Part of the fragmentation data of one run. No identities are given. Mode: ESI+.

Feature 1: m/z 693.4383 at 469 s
127.1127  138; 213.1178  85; 305.2536  166; 319.2230  229; 321.2000  121; 335.2209  109; 337.2374  999; 338.2422  250; 339.2203  139; 341.2683  102; 353.2321  88; 355.2491  259; 357.2263  521; 358.2263  101

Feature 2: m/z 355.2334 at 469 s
81.0691  500; 93.0699  573; 95.0847  999; 105.0699  398; 107.0856  794; 109.1008  742; 119.0862  424; 121.1012  773; 123.1169  728; 131.0855  405; 133.1000  464; 147.1163  674; 159.1163  426; 301.2157  519

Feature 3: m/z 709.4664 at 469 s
301.2177  40; 319.2246  141; 321.2283  45; 337.2371  999; 338.2444  182; 339.2448  73; 353.2355  95; 354.2361  40; 355.2473  707; 356.2503  175; 357.2574  221; 358.2595  45

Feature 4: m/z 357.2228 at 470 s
81.0695  514; 93.0700  519; 95.0852  753; 105.0701  376; 107.0854  859; 109.1010  652; 119.0855  543; 121.1009  999; 123.1164  782; 131.0844  351; 133.0997  480; 135.1145  414; 147.1179  359; 163.0744  404

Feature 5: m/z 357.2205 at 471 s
81.0696  597; 93.0698  596; 95.0853  797; 105.0695  410; 107.0850  859; 109.1003  613; 119.0851  678; 121.1009  999; 123.1153  804; 135.0804  380; 145.1007  417; 147.1167  533; 163.0746  625; 195.1004  491

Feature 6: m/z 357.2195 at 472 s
81.0695  478; 93.0705  490; 95.0856  884; 107.0847  999; 109.1005  697; 119.0856  617; 121.1003  948; 123.1177  814; 135.0799  462; 135.1173  428; 137.0965  451; 145.0995  473; 159.1161  462; 163.0779  514

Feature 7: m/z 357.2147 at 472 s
81.0694  632; 93.0710  466; 95.0850  798; 107.0856  749; 109.1014  588; 119.0846  738; 121.1006  893; 123.1163  999; 131.0845  435; 133.1010  373; 135.1137  421; 163.0756  685; 195.0992  640; 245.1533  410

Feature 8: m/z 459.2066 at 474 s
70.0318  59; 85.0290  50; 109.1004  60; 119.0864  65; 127.0374  106; 135.1194  62; 137.1008  90; 138.1105  68; 175.1517  122; 176.1464  72; 191.1437  62; 193.1594  200; 211.1694  999; 212.1691  144

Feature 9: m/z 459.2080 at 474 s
109.0276  62; 109.1025  57; 111.0525  53; 111.0808  55; 137.0995  56; 145.0467  58; 149.1300  65; 175.1493  79; 176.1500  54; 191.1428  124; 193.1575  257; 211.1681  999; 212.1735  116; 287.1435  61

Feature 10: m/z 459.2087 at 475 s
85.0628  61; 95.0860  83; 99.0853  59; 105.0146  84; 119.0844  95; 123.0786  98; 127.0408  81; 137.1035  78; 175.1561  93; 193.1684  185; 193.2072  98; 194.1609  69; 211.1693  999; 212.1702  271

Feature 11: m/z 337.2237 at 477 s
81.0697  782; 83.0855  399; 93.0701  999; 95.0853  930; 107.0856  837; 109.1007  672; 119.0872  599; 121.1026  512; 133.1037  530; 135.1161  401; 147.1159  394; 149.1286  441; 173.1328  378; 185.1316  373

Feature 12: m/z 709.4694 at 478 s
301.2148  108; 319.2259  247; 320.2269  64; 337.2364  890; 338.2393  166; 355.2466  999; 356.2492  219

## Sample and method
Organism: Eremophila gilesii
MS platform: micrOTOF-Q II
Preparation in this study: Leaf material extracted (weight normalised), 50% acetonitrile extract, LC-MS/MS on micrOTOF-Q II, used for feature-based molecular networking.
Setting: eremean
Phylogenetic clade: h12
Material: leaf extract
Title: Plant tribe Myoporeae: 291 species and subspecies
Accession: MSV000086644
